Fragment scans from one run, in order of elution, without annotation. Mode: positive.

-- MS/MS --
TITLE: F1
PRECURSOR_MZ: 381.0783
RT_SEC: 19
pk 97.0245 2, pk 98.0319 2, pk 116.0673 3, pk 118.0675 3, pk 129.0152 6, pk 130.0831 3, pk 131.0572 2, pk 143.0011 2, pk 145.0533 3, pk 147.0289 6
pk 157.0090 3, pk 167.9733 2, pk 169.0409 2, pk 169.9977 2, pk 170.0187 2, pk 174.9650 2, pk 184.9383 3, pk 188.0693 3, pk 188.0894 12, pk 189.0393 2
pk 189.1034 5, pk 191.9930 2, pk 213.9844 2, pk 217.0744 2, pk 219.9653 2, pk 262.0654 2, pk 271.1163 2, pk 285.0390 3, pk 287.0489 12, pk 289.0503 2
pk 303.0183 2, pk 308.0168 3, pk 335.9659 3, pk 337.1664 3, pk 379.1196 4, pk 381.0784 100

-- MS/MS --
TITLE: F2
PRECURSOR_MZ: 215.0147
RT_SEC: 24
pk 121.0671 10, pk 123.0715 5, pk 125.9965 4, pk 126.9813 5, pk 127.0915 9, pk 128.0417 6, pk 133.0425 7, pk 142.0175 7, pk 149.9422 4, pk 153.0933 3
pk 158.0957 5, pk 161.1434 6, pk 170.0782 6, pk 170.1247 8, pk 172.9825 5, pk 182.0016 6, pk 184.0257 4, pk 190.9779 3, pk 196.0524 5, pk 197.0046 4
pk 197.0592 4, pk 215.0161 100

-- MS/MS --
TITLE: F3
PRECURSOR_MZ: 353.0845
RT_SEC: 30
pk 86.0266 4, pk 119.9012 4, pk 135.1161 3, pk 145.0269 5, pk 153.0710 4, pk 157.0468 3, pk 167.0731 3, pk 173.0187 54, pk 173.0827 4, pk 177.0528 3
pk 179.0818 3, pk 185.0426 5, pk 189.0660 3, pk 192.0532 3, pk 194.0668 3, pk 194.1282 3, pk 203.0519 9, pk 205.0619 3, pk 213.0133 3, pk 217.0892 3
pk 220.0445 3, pk 221.0607 3, pk 233.0249 4, pk 248.0583 3, pk 252.0423 4, pk 271.0930 4, pk 281.0403 3, pk 305.9879 3, pk 307.6789 3, pk 314.0364 3
pk 330.9366 3, pk 336.0790 3, pk 338.0532 3, pk 345.0255 3, pk 351.1781 3, pk 353.0820 100

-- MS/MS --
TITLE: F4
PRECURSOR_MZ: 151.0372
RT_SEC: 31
pk 89.9969 2, pk 95.0493 10, pk 103.9701 4, pk 104.0089 4, pk 105.0003 3, pk 121.0521 3, pk 121.0670 12, pk 123.0403 15, pk 124.0449 5, pk 127.0067 6
pk 128.0183 6, pk 129.0244 2, pk 132.0016 4, pk 139.0136 6, pk 146.0294 8, pk 151.0383 100

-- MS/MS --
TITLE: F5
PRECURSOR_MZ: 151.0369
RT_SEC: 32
pk 93.0689 5, pk 95.0457 10, pk 109.0487 5, pk 110.0086 5, pk 121.0635 100, pk 122.0187 5, pk 122.0615 10, pk 123.0099 3, pk 123.0421 31, pk 132.0024 4
pk 132.9810 6, pk 135.0278 4, pk 136.1524 7, pk 136.9461 4, pk 146.0290 8, pk 151.0374 40

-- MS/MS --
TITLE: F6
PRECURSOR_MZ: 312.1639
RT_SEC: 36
pk 102.0913 16, pk 109.0261 9, pk 120.0835 10, pk 121.0228 11, pk 122.0292 11, pk 135.0618 10, pk 140.0669 8, pk 145.0435 10, pk 148.0728 32, pk 149.0698 12
pk 150.0325 12, pk 150.0547 30, pk 160.0768 9, pk 180.0438 12, pk 203.0251 9, pk 205.0328 11, pk 205.0654 8, pk 207.0540 12, pk 223.0378 32, pk 223.1084 11
pk 229.0250 8, pk 250.1059 10, pk 258.0806 8, pk 260.9487 17, pk 263.0705 37, pk 265.1389 8, pk 266.1169 10, pk 268.1134 8, pk 273.8952 11, pk 276.1271 8
pk 277.1992 8, pk 291.0588 100, pk 296.1537 8, pk 309.0591 8, pk 310.0817 30, pk 310.1237 27

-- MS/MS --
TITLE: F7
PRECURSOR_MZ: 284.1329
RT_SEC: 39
pk 85.0306 4, pk 87.0503 4, pk 105.0529 12, pk 115.0874 8, pk 127.0377 4, pk 145.0271 10, pk 145.0480 18, pk 149.0597 4, pk 163.0597 16, pk 171.9208 3
pk 177.0529 80, pk 178.0591 12, pk 180.0815 6, pk 203.0145 4, pk 206.1154 4, pk 208.0526 3, pk 248.1239 5, pk 265.0090 3, pk 265.0987 8, pk 265.1519 100
pk 266.1557 14, pk 267.0952 4

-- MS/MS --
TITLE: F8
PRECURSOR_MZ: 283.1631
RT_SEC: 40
pk 85.0249 9, pk 86.0263 3, pk 89.1034 4, pk 98.0571 7, pk 105.0549 6, pk 109.1191 5, pk 113.0142 4, pk 115.0866 8, pk 118.0393 3, pk 127.0384 3
pk 136.9223 5, pk 145.0269 18, pk 145.0524 9, pk 149.0566 3, pk 157.8767 4, pk 163.0601 4, pk 164.0713 4, pk 177.0529 100, pk 180.1222 4, pk 186.9357 4
pk 198.9899 4, pk 206.1209 6, pk 233.0272 3, pk 239.0117 5, pk 248.1238 9, pk 265.1118 4, pk 265.1546 80, pk 266.1575 14

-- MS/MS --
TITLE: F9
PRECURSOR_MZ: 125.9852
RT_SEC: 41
pk 84.9588 100, pk 88.9611 6, pk 96.9932 6, pk 102.9511 11, pk 102.9697 43, pk 105.0359 10, pk 106.9878 7, pk 112.1098 5, pk 120.9674 7

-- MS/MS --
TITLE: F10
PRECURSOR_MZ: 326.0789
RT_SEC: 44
pk 85.0266 28, pk 121.0076 18, pk 121.0262 63, pk 125.0311 15, pk 127.0346 19, pk 131.0683 13, pk 133.0506 11, pk 139.8847 14, pk 145.0505 40, pk 145.0757 14
pk 151.0339 39, pk 152.0350 12, pk 160.9874 11, pk 162.0521 14, pk 163.0603 20, pk 165.0716 12, pk 179.0272 16, pk 194.0509 15, pk 197.0937 14, pk 223.0172 52
pk 224.0148 21, pk 224.0524 15, pk 234.0662 11, pk 239.0655 25, pk 241.0803 16, pk 243.1058 17, pk 251.9647 18, pk 263.9072 15, pk 267.0415 15, pk 270.0644 14
pk 276.1078 12, pk 279.1017 13, pk 282.0894 43, pk 287.9684 11, pk 297.9908 11, pk 326.0816 100

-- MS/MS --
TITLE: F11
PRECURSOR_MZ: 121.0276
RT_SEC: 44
pk 78.9818 8, pk 103.0671 2, pk 111.0434 3, pk 118.0234 4, pk 121.0266 100

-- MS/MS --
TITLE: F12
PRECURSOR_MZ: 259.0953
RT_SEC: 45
pk 116.9863 3, pk 131.0499 4, pk 146.1760 5, pk 152.0623 4, pk 159.0462 4, pk 161.0423 3, pk 176.0674 3, pk 189.0509 3, pk 193.0826 3, pk 201.0479 4
pk 202.0224 3, pk 205.0450 7, pk 206.0499 4, pk 213.0021 3, pk 213.0579 5, pk 213.0935 4, pk 214.0293 4, pk 214.0597 3, pk 217.0545 4, pk 217.0911 8
pk 223.0954 3, pk 226.0674 4, pk 227.0705 15, pk 229.0468 19, pk 232.0491 4, pk 234.9522 7, pk 243.0975 4, pk 244.0636 5, pk 244.1344 5, pk 248.9894 6
pk 249.0355 3, pk 249.1030 4, pk 249.9473 6, pk 252.9650 5, pk 253.9594 4, pk 259.0968 100

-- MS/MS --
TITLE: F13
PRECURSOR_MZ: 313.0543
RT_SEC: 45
pk 113.9564 3, pk 120.9552 6, pk 121.0269 100, pk 122.0324 11, pk 125.0181 5, pk 129.0148 4, pk 139.0373 7, pk 145.0028 4, pk 149.0583 26, pk 152.9887 7
pk 153.0517 4, pk 158.9367 5, pk 163.0369 6, pk 167.0302 5, pk 177.0662 8, pk 181.0361 3, pk 181.0633 5, pk 193.1004 4, pk 227.0892 5, pk 234.9983 4
pk 235.1323 5, pk 276.0207 7, pk 278.8353 4, pk 293.0284 5, pk 293.1180 3, pk 295.2191 4, pk 301.0381 6, pk 306.8933 5

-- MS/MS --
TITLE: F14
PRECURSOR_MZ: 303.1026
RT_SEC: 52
pk 84.0432 10, pk 95.0112 11, pk 101.0178 11, pk 108.0765 9, pk 113.0229 12, pk 116.0662 7, pk 127.0272 7, pk 128.9856 8, pk 134.0207 19, pk 157.0157 6
pk 173.0749 11, pk 195.9535 10, pk 203.8614 9, pk 223.0250 8, pk 227.1027 7, pk 233.0797 9, pk 241.0573 9, pk 244.9306 9, pk 256.1340 8, pk 259.0920 19
pk 262.9446 7, pk 274.9296 7, pk 279.0498 11, pk 284.0974 22, pk 292.1453 7, pk 295.0361 7, pk 303.1068 100

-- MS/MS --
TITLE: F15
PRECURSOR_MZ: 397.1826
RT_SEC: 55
pk 136.0708 2, pk 142.9965 2, pk 145.0479 3, pk 159.1107 5, pk 160.1258 2, pk 163.0344 2, pk 177.0561 2, pk 197.0628 2, pk 203.0296 2, pk 203.0524 12
pk 205.0614 2, pk 210.0497 2, pk 217.0456 2, pk 227.9376 2, pk 236.0675 3, pk 237.0087 2, pk 243.0289 2, pk 246.9362 2, pk 247.0683 2, pk 247.1003 2
pk 261.0464 2, pk 261.0728 2, pk 264.0215 2, pk 294.0380 2, pk 295.8676 2, pk 296.9882 2, pk 300.9938 3, pk 301.1016 3, pk 319.0284 2, pk 326.8689 3
pk 326.9949 2, pk 337.0669 2, pk 337.0956 3, pk 351.1219 3, pk 377.8851 3, pk 397.1823 100

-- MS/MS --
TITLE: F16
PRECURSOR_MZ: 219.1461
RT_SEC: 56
pk 101.0849 6, pk 102.9514 6, pk 107.0828 4, pk 116.0484 7, pk 131.0824 6, pk 132.0992 6, pk 152.9310 4, pk 160.0482 3, pk 160.0744 100, pk 161.0777 6
pk 163.0337 5, pk 172.9378 4, pk 178.9992 7, pk 195.0152 5, pk 198.0694 7, pk 198.2059 10, pk 209.0508 7, pk 210.0301 8, pk 219.1460 54

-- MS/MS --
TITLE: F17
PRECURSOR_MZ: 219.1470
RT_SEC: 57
pk 107.0852 5, pk 132.0784 10, pk 132.1048 6, pk 143.9919 6, pk 160.0729 100, pk 161.0609 5, pk 161.0770 11, pk 176.0831 4, pk 178.0629 5, pk 179.0245 5
pk 195.0535 5, pk 200.9265 4, pk 203.0543 5, pk 207.0805 5, pk 209.0455 9, pk 215.0222 4, pk 217.0095 6, pk 219.1460 45

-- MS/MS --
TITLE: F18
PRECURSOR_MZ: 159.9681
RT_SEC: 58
pk 113.9575 47, pk 116.9849 36, pk 117.0665 45, pk 124.9991 66, pk 125.0162 52, pk 128.0569 38, pk 131.0861 78, pk 141.0508 40, pk 141.9587 36, pk 144.0714 38
pk 144.0919 31, pk 147.9715 47, pk 148.0362 38, pk 159.9693 100

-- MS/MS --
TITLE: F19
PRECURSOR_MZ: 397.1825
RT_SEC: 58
pk 97.0320 6, pk 99.0420 7, pk 102.0664 5, pk 149.1282 5, pk 151.0369 5, pk 159.1113 6, pk 187.0806 6, pk 189.9509 6, pk 203.0494 6, pk 204.0959 5
pk 206.0446 5, pk 217.0862 5, pk 228.0582 9, pk 230.0394 5, pk 232.0358 6, pk 236.1176 5, pk 239.9354 6, pk 259.9968 5, pk 261.0333 5, pk 270.0316 8
pk 281.0828 6, pk 291.1122 5, pk 296.0576 6, pk 298.0838 6, pk 324.9955 5, pk 348.0343 9, pk 352.0569 6, pk 353.0782 6, pk 353.1304 5, pk 367.0927 7
pk 378.1234 7, pk 379.1035 12, pk 381.0861 6, pk 385.4665 6, pk 395.2157 8, pk 397.1862 100

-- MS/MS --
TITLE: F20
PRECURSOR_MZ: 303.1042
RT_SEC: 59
pk 85.0989 4, pk 125.0123 4, pk 136.0592 5, pk 146.9332 8, pk 151.0383 11, pk 170.0831 5, pk 178.0159 5, pk 185.1271 7, pk 187.0362 4, pk 197.1125 6
pk 202.1309 8, pk 210.1241 5, pk 213.0616 4, pk 214.0400 6, pk 221.0097 4, pk 224.9419 4, pk 228.1288 4, pk 238.1235 5, pk 256.7835 7, pk 259.0935 11
pk 260.1044 5, pk 260.1986 5, pk 260.9107 4, pk 263.0194 8, pk 263.9015 3, pk 265.0713 6, pk 281.9088 5, pk 282.0981 7, pk 284.1172 4, pk 284.8824 5
pk 287.0261 5, pk 295.0335 5, pk 296.0541 5, pk 301.2128 4, pk 303.1025 100

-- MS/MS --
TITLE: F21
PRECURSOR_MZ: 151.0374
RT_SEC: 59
pk 105.0240 13, pk 107.0176 12, pk 110.0080 6, pk 128.0199 33, pk 136.9894 12, pk 142.0205 9, pk 146.0296 27, pk 147.9884 7, pk 151.0382 100

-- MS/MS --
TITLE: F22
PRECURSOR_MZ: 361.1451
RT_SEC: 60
pk 84.9557 3, pk 86.0953 9, pk 101.0024 3, pk 131.0466 4, pk 151.0366 56, pk 152.0400 6, pk 163.0900 4, pk 169.0476 3, pk 170.9949 4, pk 181.0785 4
pk 182.9979 4, pk 187.1427 4, pk 197.0092 3, pk 199.1151 6, pk 203.0743 3, pk 217.0341 4, pk 224.0763 4, pk 228.0083 3, pk 231.0242 4, pk 252.8358 5
pk 253.0630 4, pk 254.0472 4, pk 260.8672 4, pk 264.0446 3, pk 271.0633 4, pk 284.1646 6, pk 290.0066 6, pk 295.0888 4, pk 311.9641 4, pk 329.6799 5
pk 337.0820 3, pk 343.1331 14, pk 349.9681 8, pk 359.1316 8, pk 359.2272 6, pk 361.1441 100

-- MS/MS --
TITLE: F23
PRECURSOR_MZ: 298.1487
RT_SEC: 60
pk 85.0286 10, pk 100.9662 8, pk 100.9855 6, pk 101.0567 48, pk 119.0693 100, pk 145.0295 5, pk 145.0472 7, pk 150.0901 5, pk 175.9833 10, pk 176.0665 7
pk 176.9815 7, pk 177.0467 7, pk 178.0494 8, pk 179.0009 7, pk 182.0992 11, pk 190.0371 9, pk 193.0349 5, pk 197.0302 7, pk 199.0716 6, pk 203.0664 8
pk 212.0366 6, pk 217.9932 6, pk 218.0493 7, pk 225.0651 7, pk 237.2139 6, pk 240.9742 8, pk 241.0786 6, pk 248.9798 6, pk 254.1324 8, pk 257.0201 8
pk 271.0798 8, pk 277.0386 13, pk 281.0416 7, pk 292.9545 8, pk 296.0847 12, pk 296.1611 8

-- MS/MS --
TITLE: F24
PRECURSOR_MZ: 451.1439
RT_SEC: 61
pk 82.0644 3, pk 87.0796 4, pk 97.0285 4, pk 127.0377 100, pk 128.0418 17, pk 145.0488 3, pk 164.0648 3, pk 177.0509 4, pk 204.0423 4, pk 212.9223 4
pk 214.1496 4, pk 215.0592 3, pk 216.9947 4, pk 227.0065 4, pk 267.0834 3, pk 275.0043 4, pk 284.0288 3, pk 289.0894 75, pk 290.0931 17, pk 301.0800 3
pk 308.9956 5, pk 325.0452 5, pk 333.9708 3, pk 337.9507 5, pk 360.0488 4, pk 361.0746 5, pk 365.9398 5, pk 372.8768 4, pk 388.9471 5, pk 399.1395 3
pk 403.9181 3, pk 407.2395 3, pk 433.1655 4, pk 436.1048 5, pk 449.0226 4, pk 449.1641 19

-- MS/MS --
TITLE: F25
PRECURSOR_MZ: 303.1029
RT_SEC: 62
pk 116.0671 7, pk 130.9599 5, pk 135.0439 6, pk 137.9634 11, pk 139.0409 8, pk 149.0084 10, pk 155.0421 7, pk 158.9914 6, pk 167.0829 11, pk 169.0149 10
pk 179.0115 9, pk 182.0908 8, pk 189.1250 7, pk 198.0794 6, pk 210.0899 9, pk 211.1300 7, pk 213.0591 9, pk 221.0616 7, pk 225.0141 7, pk 229.0532 9
pk 234.9445 7, pk 239.0468 4, pk 240.9955 8, pk 245.2370 4, pk 246.0230 4, pk 249.0238 12, pk 259.0957 18, pk 260.0972 19, pk 262.1263 5, pk 263.0094 10
pk 265.0547 6, pk 283.1027 11, pk 284.1231 5, pk 288.0486 6, pk 291.1062 5, pk 303.1020 100

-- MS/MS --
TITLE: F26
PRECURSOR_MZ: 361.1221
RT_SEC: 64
pk 95.0208 5, pk 113.0324 25, pk 117.0540 3, pk 121.0268 6, pk 127.0371 4, pk 128.0419 5, pk 151.0396 6, pk 160.0462 3, pk 181.1061 5, pk 199.1046 8
pk 215.7992 4, pk 234.9872 3, pk 237.0072 3, pk 239.0645 100, pk 240.0648 10, pk 257.0771 22, pk 266.0001 3, pk 290.9830 3, pk 323.2159 5, pk 355.0298 3
pk 359.1302 4

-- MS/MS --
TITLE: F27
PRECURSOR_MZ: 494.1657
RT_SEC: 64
pk 85.0262 7, pk 109.0271 4, pk 119.0696 4, pk 122.0252 4, pk 127.0353 3, pk 129.0534 4, pk 137.0575 12, pk 149.0600 14, pk 150.0488 3, pk 155.0290 3
pk 161.0560 5, pk 166.0605 7, pk 167.0701 37, pk 169.0844 4, pk 179.0746 5, pk 181.0830 31, pk 182.0881 4, pk 185.1656 3, pk 195.0824 4, pk 211.0700 4
pk 211.0966 100, pk 212.0981 10, pk 235.0316 3, pk 244.9718 4, pk 249.0707 4, pk 260.9984 5, pk 314.1087 4, pk 322.9879 3, pk 324.0140 5, pk 332.1109 11
pk 336.0590 8, pk 337.1044 4, pk 339.1719 4, pk 371.0056 9, pk 400.4686 4, pk 415.1057 4

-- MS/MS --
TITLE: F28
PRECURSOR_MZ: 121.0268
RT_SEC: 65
pk 78.9818 6, pk 84.9575 5, pk 96.9927 16, pk 115.0086 7, pk 118.9961 4, pk 121.0275 100

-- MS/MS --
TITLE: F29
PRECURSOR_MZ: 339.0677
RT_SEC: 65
pk 99.0747 3, pk 128.8959 5, pk 135.0656 3, pk 167.0305 4, pk 170.9942 7, pk 175.0958 3, pk 176.0382 3, pk 182.0318 4, pk 185.0653 3, pk 189.0081 4
pk 191.0740 6, pk 195.0853 3, pk 199.0568 3, pk 201.1625 4, pk 208.0941 3, pk 222.1913 4, pk 225.0344 3, pk 227.0727 4, pk 247.0094 3, pk 255.0432 3
pk 272.0663 3, pk 290.9892 3, pk 293.0221 5, pk 294.1341 6, pk 303.0583 4, pk 306.0733 5, pk 311.9712 5, pk 318.9712 3, pk 319.0498 4, pk 321.0844 3
pk 324.1087 3, pk 329.9543 3, pk 332.0480 5, pk 333.0435 5, pk 337.1019 28, pk 339.0660 100

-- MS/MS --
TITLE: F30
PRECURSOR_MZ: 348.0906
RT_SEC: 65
pk 121.0272 100, pk 122.0300 12, pk 139.0369 6, pk 157.0587 4, pk 188.0360 6, pk 313.0574 10, pk 331.0973 3

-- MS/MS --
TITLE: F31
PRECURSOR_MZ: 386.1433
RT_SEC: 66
pk 85.0277 2, pk 121.0253 2, pk 121.0631 66, pk 122.0681 6, pk 127.0374 7, pk 138.0891 9, pk 145.0443 3, pk 146.0578 5, pk 187.0582 2, pk 205.0666 2
pk 300.1408 4, pk 336.0620 2, pk 384.0651 5, pk 386.1421 100

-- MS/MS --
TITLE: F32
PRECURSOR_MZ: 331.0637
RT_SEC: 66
pk 88.0793 4, pk 120.9869 5, pk 121.0274 100, pk 122.0156 3, pk 122.0340 10, pk 132.8425 3, pk 137.0232 3, pk 137.0552 3, pk 145.0602 4, pk 147.0276 6
pk 149.0591 11, pk 151.0440 4, pk 155.0342 13, pk 156.0690 4, pk 171.0496 3, pk 171.0652 4, pk 189.1201 3, pk 196.0626 3, pk 206.0128 5, pk 208.0069 4
pk 208.0587 4, pk 215.1401 4, pk 230.9538 4, pk 237.0354 4, pk 245.0577 5, pk 271.0190 3, pk 278.0280 3, pk 293.9229 4, pk 309.9739 4, pk 310.0650 4
pk 313.0623 4, pk 329.1241 4

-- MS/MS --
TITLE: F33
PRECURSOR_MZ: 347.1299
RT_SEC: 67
pk 85.0298 3, pk 99.0435 2, pk 116.0725 2, pk 121.0272 14, pk 125.0559 2, pk 128.0402 1, pk 137.0938 2, pk 158.9909 2, pk 185.0768 1, pk 188.9994 1
pk 193.0338 2, pk 199.0719 2, pk 201.0201 2, pk 203.0458 3, pk 203.0695 3, pk 219.0223 2, pk 219.9873 1, pk 229.1162 1, pk 231.0793 1, pk 240.0156 2
pk 243.0527 2, pk 243.1777 2, pk 249.0967 2, pk 263.0629 1, pk 266.0765 2, pk 269.9157 2, pk 285.0666 2, pk 285.1329 12, pk 286.1036 2, pk 287.1057 2
pk 291.9576 2, pk 299.0186 1, pk 316.0925 2, pk 327.1007 2, pk 345.1179 2, pk 347.1289 100

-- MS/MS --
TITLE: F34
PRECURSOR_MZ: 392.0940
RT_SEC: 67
pk 95.8631 2, pk 97.0277 3, pk 127.0349 2, pk 130.0390 1, pk 143.0157 2, pk 147.0437 8, pk 148.0629 1, pk 149.0232 2, pk 169.1875 2, pk 174.0548 2
pk 175.1147 3, pk 203.0227 2, pk 203.0500 6, pk 210.0336 2, pk 213.0018 1, pk 219.0155 1, pk 229.9970 1, pk 230.0405 34, pk 233.0808 2, pk 234.0737 3
pk 238.0257 2, pk 245.0556 1, pk 245.1326 2, pk 262.0385 2, pk 264.0151 3, pk 273.0349 2, pk 275.0432 1, pk 275.9838 1, pk 295.0664 2, pk 318.0483 2
pk 344.0019 2, pk 377.9623 2, pk 389.1334 1, pk 390.0679 1, pk 390.1820 2, pk 392.0950 100

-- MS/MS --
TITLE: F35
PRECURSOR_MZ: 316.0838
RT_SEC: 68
pk 76.0227 3, pk 97.0270 3, pk 102.0557 3, pk 116.0673 4, pk 119.0477 6, pk 120.9683 3, pk 122.0246 24, pk 125.0557 14, pk 125.1073 3, pk 135.0384 3
pk 137.0224 3, pk 146.0113 3, pk 149.0591 12, pk 153.0517 50, pk 154.0563 8, pk 155.0310 8, pk 155.0528 4, pk 156.0295 3, pk 156.9137 3, pk 190.0452 4
pk 194.9785 4, pk 195.0636 100, pk 196.0683 12, pk 197.0894 3, pk 212.0939 4, pk 229.1114 4, pk 232.0211 3, pk 246.1282 3, pk 264.0143 3, pk 281.0624 3
pk 289.0562 5, pk 294.0796 4, pk 300.1546 4, pk 314.0404 4

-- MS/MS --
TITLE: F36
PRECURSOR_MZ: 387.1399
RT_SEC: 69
pk 99.0495 5, pk 121.0631 32, pk 127.0368 8, pk 128.0458 5, pk 136.0746 5, pk 145.0452 9, pk 146.0592 100, pk 147.0443 24, pk 147.0649 17, pk 147.0964 5
pk 154.0309 5, pk 163.0613 5, pk 178.0580 5, pk 189.0189 10, pk 190.0468 31, pk 191.0537 5, pk 207.0260 14, pk 208.0583 83, pk 209.1178 7, pk 219.0579 6
pk 222.0841 6, pk 224.1237 5, pk 227.0999 5, pk 231.1004 7, pk 238.0505 5, pk 242.0555 5, pk 261.0354 7, pk 274.0195 7, pk 279.0276 5, pk 296.0378 6
pk 299.1128 5, pk 321.1063 5, pk 343.1695 6, pk 351.1032 6, pk 385.0900 8, pk 385.1571 7

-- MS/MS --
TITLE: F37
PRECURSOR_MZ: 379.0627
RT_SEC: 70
pk 84.9627 1, pk 119.0527 1, pk 136.0734 1, pk 143.0771 1, pk 146.0241 1, pk 147.0423 22, pk 148.0512 2, pk 151.0369 2, pk 169.0235 5, pk 170.0292 2
pk 171.0522 1, pk 191.0658 1, pk 194.0536 1, pk 197.0244 1, pk 197.0633 1, pk 198.0600 1, pk 199.0956 1, pk 209.0090 1, pk 215.0193 4, pk 215.0675 2
pk 233.0252 25, pk 234.0264 2, pk 234.0929 1, pk 239.1184 1, pk 241.0641 1, pk 256.0379 1, pk 257.0416 2, pk 300.0291 1, pk 334.9410 1, pk 342.0496 1
pk 342.1260 1, pk 361.0432 2, pk 362.0767 1, pk 363.0492 1, pk 377.1473 1, pk 379.0638 100

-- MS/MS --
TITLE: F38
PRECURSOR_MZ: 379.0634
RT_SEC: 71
pk 99.0387 5, pk 105.0329 15, pk 116.9829 4, pk 132.0810 5, pk 144.0653 7, pk 147.0414 18, pk 161.0632 6, pk 162.0602 4, pk 167.1120 5, pk 169.0305 5
pk 177.0104 4, pk 195.0989 4, pk 200.0233 4, pk 203.0339 5, pk 208.1035 6, pk 215.0147 5, pk 232.1082 5, pk 232.9956 9, pk 233.0263 19, pk 237.0303 10
pk 263.0379 5, pk 289.0787 9, pk 291.0298 5, pk 313.0240 5, pk 317.0599 5, pk 324.1146 4, pk 327.0781 7, pk 334.1071 7, pk 360.1445 4, pk 361.0754 5
pk 370.0267 5, pk 375.0143 4, pk 377.0309 5, pk 377.0798 5, pk 377.2117 5, pk 379.0640 100

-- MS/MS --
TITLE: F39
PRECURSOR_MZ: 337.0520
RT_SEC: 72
pk 83.0465 2, pk 127.0149 2, pk 127.0310 2, pk 137.0187 2, pk 141.0833 2, pk 147.0438 4, pk 152.0637 2, pk 171.0679 4, pk 174.0195 2, pk 175.0737 2
pk 176.0339 2, pk 176.0696 13, pk 178.0487 4, pk 179.0562 3, pk 183.0204 2, pk 184.0069 2, pk 200.0614 2, pk 201.1003 2, pk 205.0782 2, pk 231.1146 2
pk 232.1211 2, pk 243.0411 2, pk 248.0039 2, pk 251.0964 2, pk 260.0911 2, pk 282.2013 3, pk 291.0433 2, pk 296.1099 2, pk 296.8975 2, pk 304.0938 2
pk 315.0724 2, pk 318.0868 2, pk 319.0457 4, pk 323.0285 2, pk 335.1024 4, pk 337.0512 100

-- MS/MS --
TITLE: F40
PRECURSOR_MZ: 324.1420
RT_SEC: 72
pk 83.0608 8, pk 106.0753 7, pk 114.0509 7, pk 121.0256 9, pk 122.0328 7, pk 128.0603 7, pk 145.0486 16, pk 146.0866 6, pk 155.0446 7, pk 159.1070 7
pk 162.0576 6, pk 163.0584 13, pk 163.0998 15, pk 166.0565 6, pk 168.0608 6, pk 183.0603 6, pk 187.0705 11, pk 193.0733 6, pk 195.0626 6, pk 199.0342 6
pk 203.0976 6, pk 207.9727 7, pk 210.1561 7, pk 213.0863 6, pk 239.0215 6, pk 252.0872 15, pk 263.0827 12, pk 284.0311 7, pk 289.0728 8, pk 291.8114 6
pk 302.0764 9, pk 304.0796 6, pk 306.1273 16, pk 307.1291 9, pk 322.1588 8, pk 324.1442 100

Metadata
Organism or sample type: Citrus sinensis
MS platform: maXis 4G
Preparation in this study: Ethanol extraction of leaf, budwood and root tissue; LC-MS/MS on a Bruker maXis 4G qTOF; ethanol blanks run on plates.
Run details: disease rating: 3; strain: Temple scion; extract: ethanol; setting: orchard grove; genotype: rootstock Cleopatra Mandarin; material: Leaf
Title: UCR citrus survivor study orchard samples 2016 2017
